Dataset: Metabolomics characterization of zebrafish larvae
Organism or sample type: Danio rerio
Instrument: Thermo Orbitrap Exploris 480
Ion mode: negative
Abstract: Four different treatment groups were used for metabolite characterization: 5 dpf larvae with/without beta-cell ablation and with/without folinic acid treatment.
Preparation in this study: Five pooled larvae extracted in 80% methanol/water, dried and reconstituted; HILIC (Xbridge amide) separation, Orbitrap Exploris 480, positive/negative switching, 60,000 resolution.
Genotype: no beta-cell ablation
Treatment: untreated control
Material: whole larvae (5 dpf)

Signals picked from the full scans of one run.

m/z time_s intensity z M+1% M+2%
160.893 64 1.0e6 - - -
159.894 64 1.0e6 - - -
158.939 64 7.6e5 - - -
305.082 65 8.9e5 1 20 -
281.249 66 6.6e5 1 20 -
103.040 66 3.3e6 - - -
85.004 75 7.1e5 - - -
134.895 76 1.3e6 - - -
85.004 89 7.3e5 - - -
134.895 90 1.2e6 - - -
85.004 97 1.1e6 - - -
185.028 100 2.7e6 - - -
116.929 100 2.1e6 - - -
85.004 102 7.3e5 - - -
93.009 106 1.4e6 - - -
197.003 108 2.1e8 1 7 4
117.046 108 6.9e6 1 7 -
198.001 108 1.3e6 - - -
412.039 108 9.8e5 1 16 -
103.040 109 2.9e6 - - -
85.004 110 7.2e5 - - -
265.148 110 1.1e7 1 13 5
293.179 110 1.6e6 1 17 -
309.174 110 1.4e6 1 15 -
311.169 111 2.7e7 1 19 4
325.184 111 2.3e7 1 19 4
339.200 111 3.1e6 1 22 -
212.998 111 1.6e6 1 9 4
297.153 112 1.3e7 1 17 4
230.990 113 4.3e6 1 7 10
103.040 113 3.1e6 - - -
330.916 113 2.0e6 1 17 8
260.023 113 1.7e6 1 9 -
248.080 113 1.2e6 2 23 -
365.038 113 1.1e6 1 15 7
465.304 113 8.2e5 1 25 -
283.110 113 7.6e5 1 13 -
325.149 113 7.1e5 1 21 -
434.237 114 3.6e6 1 25 3
341.179 114 2.0e6 1 21 -
93.009 115 2.0e6 - - -
509.330 116 9.6e6 1 33 5
408.221 116 3.4e6 1 23 3
327.164 116 2.8e6 1 16 -
157.901 116 2.4e6 - - -
369.980 116 1.4e6 1 9 4
412.253 116 1.2e6 1 31 -
418.300 116 1.0e6 1 22 -
388.253 116 7.9e5 1 25 -
362.237 117 2.4e6 1 24 5
348.221 117 2.0e6 1 18 4
360.221 117 1.8e6 1 20 3
334.206 118 4.5e6 1 16 3
313.148 118 3.8e6 1 16 4
354.174 118 3.1e6 1 22 3
346.206 118 1.1e6 1 17 5
358.206 118 9.5e5 1 19 -
344.190 118 8.2e5 1 18 -
178.880 118 7.5e5 - - -
332.190 118 4.2e6 1 18 5
320.190 119 5.3e6 1 17 4
318.175 119 4.3e6 1 16 4
330.174 119 2.4e6 1 20 6
306.175 120 6.8e6 1 15 4
299.132 120 4.3e6 1 18 5
304.159 120 2.9e6 1 14 5
328.159 120 2.3e6 1 19 4
330.138 120 2.3e6 1 17 4
865.502 120 9.4e5 1 57 21
311.186 120 7.4e5 1 27 -
244.029 120 6.0e6 1 9 4
112.986 120 3.6e6 1 2 -
126.905 120 3.5e6 - - -
285.117 122 1.6e6 1 14 5
380.714 122 7.9e5 - - -
292.159 122 4.9e6 1 13 4
226.830 122 1.9e6 - - -
290.143 122 1.4e6 1 12 4
316.739 122 7.3e5 - - -
400.180 123 9.4e6 1 22 4
85.004 123 1.4e6 - - -
255.088 123 7.6e5 1 12 -
207.012 123 6.6e5 1 16 -
276.128 124 3.7e6 1 14 5
250.014 125 1.2e7 1 7 4
215.013 125 7.2e6 1 8 4
278.143 125 5.2e6 1 12 4
515.305 125 2.0e6 1 31 6
93.009 125 1.3e6 - - -
246.985 125 1.2e6 1 7 8
447.134 125 9.4e5 1 17 -
274.112 126 4.6e6 1 13 5
357.101 126 1.4e6 1 15 3
239.129 126 1.3e6 1 15 -
341.143 126 8.0e5 1 20 -
231.549 126 6.8e5 - - -
327.233 128 1.7e7 1 27 3
301.217 128 3.3e6 1 20 2
264.128 128 2.5e6 1 11 5
199.007 128 1.7e6 1 8 3
262.112 128 1.5e6 1 10 6
250.112 129 3.0e6 1 10 -
309.171 129 2.4e6 1 17 -
320.154 129 9.6e5 1 11 -
116.929 129 8.3e5 - - -
171.012 129 8.1e5 - - -
350.201 129 6.8e5 - - -
277.181 130 2.4e6 1 17 -
327.127 130 2.2e6 1 15 4
297.244 130 2.2e6 1 21 -
227.202 130 1.7e6 1 16 -
605.406 131 3.4e6 - - -
249.150 131 1.4e6 1 18 -
384.149 131 1.0e6 1 17 -
134.895 131 9.7e5 - - -
174.003 131 7.6e5 1 10 -
280.236 131 6.7e5 - - -
93.009 132 1.7e6 - - -
293.176 133 2.7e7 1 19 2
172.007 133 1.7e7 1 6 -
269.212 133 3.4e6 1 17 -
279.233 133 3.2e6 - - -
329.047 133 3.0e6 1 13 6
236.105 133 2.9e6 1 14 -
221.155 133 1.8e6 1 14 -
318.138 133 1.3e6 - - -
606.409 133 1.2e6 1 22 -
329.249 133 9.6e5 1 35 -
325.202 133 8.5e5 1 22 -
253.123 133 7.4e5 1 22 -
301.121 133 7.3e5 1 17 -
372.053 133 7.2e5 1 16 -
299.202 133 6.8e5 1 32 -
248.096 134 5.0e6 1 12 5
311.223 134 1.2e6 1 21 -
334.169 134 1.0e6 1 16 -
255.197 134 1.0e6 1 19 -
336.185 134 9.7e5 1 14 -
153.473 134 8.8e5 - - -
322.169 134 8.4e5 1 17 -
189.052 134 6.9e5 1 7 -
85.004 135 9.1e5 - - -
531.299 136 8.9e7 1 31 6
255.233 136 1.7e7 1 17 2
281.249 136 4.5e6 1 21 2
374.245 136 3.5e6 1 22 -
313.079 136 3.2e6 1 21 11
313.112 136 2.8e6 1 16 4
417.251 136 1.9e6 1 23 5
343.170 136 1.7e6 1 26 -
171.139 136 1.5e6 1 14 -
534.299 136 1.3e6 1 12 -
241.181 136 1.2e6 1 14 -
420.250 136 1.1e6 1 18 -
294.138 136 1.0e6 1 12 -
283.192 136 9.7e5 - - -
271.228 136 9.1e5 1 16 -
247.044 136 8.1e5 - - -
555.272 136 7.0e5 1 31 -
298.239 136 6.5e5 1 17 -
239.060 138 4.5e6 - - -
223.028 138 1.8e6 - - -
165.041 138 1.4e6 1 5 -
297.047 138 8.3e5 1 17 14
239.093 138 8.3e5 1 16 -
197.118 138 7.5e5 - - -
161.914 138 6.8e5 - - -
117.046 140 7.1e6 1 7 -
253.145 140 2.0e6 1 16 -
209.155 140 9.5e5 1 17 -
878.497 141 6.3e6 1 55 -
206.082 142 1.5e6 1 10 -
143.108 142 1.3e6 1 9 -
222.081 142 1.0e6 1 9 -
381.192 142 3.0e6 1 21 4
93.009 142 1.8e6 - - -
213.150 142 1.1e6 1 10 -
129.056 143 3.1e6 1 8 -
880.509 143 2.1e6 - - -
219.031 144 1.7e6 1 4 4
233.046 144 1.2e6 1 5 4
299.096 145 1.7e6 1 16 5
242.049 145 1.4e6 1 11 -
299.027 145 7.8e5 - - -
180.067 145 6.6e5 1 11 -
127.001 147 7.6e5 - - -
228.034 147 5.7e6 1 9 4
227.092 147 6.6e5 1 12 -
118.049 148 1.9e6 - - -
266.107 148 7.3e5 1 8 -
93.009 149 1.7e6 - - -
85.004 150 1.3e6 - - -
183.066 150 7.9e5 1 15 -
151.033 151 8.9e7 1 8 5
117.046 151 2.8e7 1 0 -
197.039 151 2.1e6 1 9 5
118.049 151 2.0e6 1 4 -
194.039 151 1.5e6 1 9 6
187.010 151 7.1e5 1 8 39
806.497 152 2.6e6 1 48 -
832.513 152 8.7e5 1 57 -
881.518 153 4.3e6 1 52 -
115.040 153 7.7e5 - - -
300.996 153 3.1e6 1 11 9
361.187 153 8.2e5 1 16 -
208.065 154 4.1e6 1 7 4
855.502 154 2.3e6 1 48 -
115.040 154 1.2e6 - - -
285.080 156 1.7e6 1 13 -
264.091 156 8.7e5 1 11 6
93.009 157 1.5e6 - - -
239.060 157 8.8e5 - - -
857.516 157 8.9e5 1 50 -
85.004 158 1.1e6 - - -
213.063 159 3.9e6 1 8 -
230.078 159 1.4e6 1 9 -
116.929 159 7.1e5 - - -
216.063 160 2.3e6 1 9 1
347.171 160 7.6e5 1 17 -
93.009 161 1.7e6 - - -
169.850 162 1.5e6 - - -
167.852 162 9.7e5 - - -
121.029 162 8.5e5 - - -
242.176 163 6.8e6 1 14 1
883.533 163 6.1e6 1 54 -
271.065 163 2.2e6 1 12 3
222.765 163 1.4e6 - - -
189.004 163 1.3e6 - - -
178.844 163 1.2e6 - - -
180.842 163 1.2e6 - - -
224.763 163 1.1e6 - - -
243.160 163 1.0e6 1 12 -
117.046 163 9.5e5 - - -
196.000 163 8.6e5 2 16 -
270.928 163 7.3e5 1 7 -
283.264 163 9.3e6 1 19 2
834.529 163 5.7e6 1 52 16
329.190 163 4.0e6 1 18 3
80.917 163 3.5e6 - - -
78.919 163 3.2e6 - - -
181.000 163 2.4e6 1 5 -
171.103 163 1.1e6 1 9 -
195.539 164 7.2e5 2 18 -
121.030 165 7.5e6 1 8 -
194.049 165 7.2e5 - - -
231.124 166 1.4e6 1 12 -
228.160 167 1.3e6 1 13 -
244.029 167 6.8e5 1 12 -
258.044 168 1.4e6 1 11 5
285.055 169 1.7e7 1 12 4
229.058 169 1.8e6 1 8 -
243.045 169 1.4e6 1 9 4
186.052 169 8.9e5 1 7 -
258.102 170 1.4e6 2 28 -
232.058 170 1.4e6 1 7 -
188.531 170 6.5e5 2 15 -
397.187 170 3.0e6 1 22 4
214.145 170 2.4e6 1 10 -
460.155 170 1.8e6 1 23 -
131.071 170 1.5e6 1 6 -
238.092 170 9.8e5 - - -
315.175 170 9.1e5 1 20 -
185.082 170 8.5e5 1 11 -
305.161 171 2.4e6 1 14 -
251.094 172 1.5e6 2 28 -
530.789 172 9.2e5 - - -
141.019 172 9.1e5 1 6 -
530.288 172 7.5e5 - - -
278.061 172 7.0e5 1 12 -
185.009 173 5.7e6 1 7 1
358.017 173 3.8e6 1 14 7
178.066 173 1.3e6 1 5 -
552.273 173 9.6e5 1 37 -
284.944 173 8.0e5 - - -
282.946 173 7.6e5 - - -
609.331 174 6.1e6 1 32 8
617.273 174 4.6e6 1 32 -
524.278 174 2.7e6 1 30 6
612.330 174 2.3e6 1 37 10
885.548 174 1.7e6 1 53 17
619.289 174 1.5e6 1 35 12
343.072 174 1.4e6 1 24 -
626.346 174 1.3e6 1 39 11
244.086 174 1.1e6 2 26 -
583.315 174 1.1e6 1 31 14
237.079 174 9.3e5 2 21 -
496.268 174 9.0e5 1 26 58
524.300 174 7.6e5 1 29 -
561.331 174 7.5e5 1 29 -
531.300 174 7.1e5 1 31 -
568.268 174 7.1e5 1 48 14
643.289 174 6.7e5 1 36 21
537.331 174 6.7e5 1 23 -
301.159 174 6.5e5 1 13 -
331.072 174 1.8e6 1 12 -
218.068 174 1.5e6 1 9 -
369.130 176 2.1e6 1 17 3
372.130 176 7.5e5 1 12 -
178.051 176 1.2e7 1 10 -
93.009 178 1.3e6 - - -
116.929 180 8.5e5 - - -
103.040 183 3.1e6 - - -
293.078 183 1.0e6 1 16 -
85.004 185 8.5e5 - - -
90.019 188 8.8e5 - - -
85.004 195 8.2e5 - - -
94.981 196 7.8e6 1 1 5
185.028 201 3.7e6 - - -
299.008 201 3.5e6 1 8 4
217.035 201 2.5e6 1 9 -
331.034 201 1.7e6 1 7 -
280.997 201 1.2e6 - - -
313.024 201 9.7e5 1 10 6
136.040 201 8.6e5 1 8 -
315.003 201 8.1e5 1 9 -
85.030 201 7.7e5 - - -
172.958 201 7.3e5 - - -
194.906 201 6.8e5 - - -
93.009 205 1.5e6 - - -
117.056 208 6.7e5 - - -
99.009 213 9.6e5 - - -
85.004 213 9.3e5 - - -
238.996 214 4.5e6 1 8 -
253.012 214 4.0e6 1 9 -
602.302 214 1.3e6 1 35 27
362.101 214 1.2e6 - - -
273.020 214 6.6e5 - - -
191.020 214 6.6e5 1 10 -
93.009 215 1.3e6 - - -
134.895 220 4.1e6 - - -
271.023 220 2.0e6 - - -
240.994 220 1.4e6 - - -
136.892 220 1.3e6 - - -
255.009 220 1.3e6 1 9 -
99.009 220 1.1e6 - - -
94.981 220 1.0e6 - - -
132.868 220 8.3e5 - - -
92.928 221 7.2e5 - - -
556.318 223 2.3e6 1 30 -
436.283 223 7.3e5 1 25 -
558.334 228 2.0e6 1 28 34
85.005 228 7.0e5 - - -
99.009 229 7.2e5 - - -
537.331 229 6.5e5 1 27 6
530.302 230 8.3e6 1 27 33
220.084 232 1.1e7 1 10 3
254.991 232 2.8e6 1 8 31
218.068 232 2.5e6 1 11 3
292.069 232 2.4e6 - - -
203.020 232 2.1e6 - - -
256.061 232 1.8e6 1 8 25
208.935 232 1.3e6 - - -
181.051 232 1.3e6 1 10 -
175.025 232 1.1e6 - - -
132.868 232 7.0e5 - - -
886.515 233 8.5e5 1 61 48
85.004 235 1.2e6 - - -
480.310 237 4.3e6 1 26 5
293.079 237 1.1e6 1 16 -
288.064 237 8.5e5 1 15 30
99.009 237 8.1e5 1 6 -
124.991 237 6.7e5 - - -
222.077 238 8.3e6 1 12 1
252.088 238 8.1e6 1 14 -
340.104 238 5.5e6 1 17 -
452.278 238 1.7e6 1 25 4
376.080 238 7.9e5 - - -
117.028 239 1.7e6 - - -
186.114 240 1.1e6 - - -
93.009 241 1.5e6 - - -
93.009 246 1.5e6 - - -
117.027 247 6.4e5 - - -
85.004 252 1.3e6 - - -
241.119 254 1.1e6 - - -
85.004 256 8.0e5 1 3 -
834.508 257 1.2e6 1 53 -
172.958 257 8.7e5 - - -
85.004 265 9.4e5 - - -
93.009 266 1.2e6 - - -
294.084 267 6.1e7 1 11 1
234.063 267 3.0e7 1 9 1
589.176 267 2.0e6 - - -
529.155 267 1.3e6 1 22 4
160.935 267 1.1e6 - - -
330.061 267 9.5e5 1 14 39
293.078 268 1.0e6 - - -
93.009 269 1.6e6 - - -
85.004 273 8.9e5 - - -
93.009 274 2.0e6 - - -
80.965 277 7.0e5 - - -
93.009 279 1.5e6 - - -
110.976 281 8.2e5 - - -
80.965 281 8.1e5 - - -
85.004 283 9.4e5 - - -
99.009 283 7.5e5 - - -
93.009 286 1.8e6 - - -
226.996 286 6.5e6 - - -
228.993 286 2.1e6 - - -
99.009 286 8.2e5 - - -
173.009 286 7.5e5 - - -
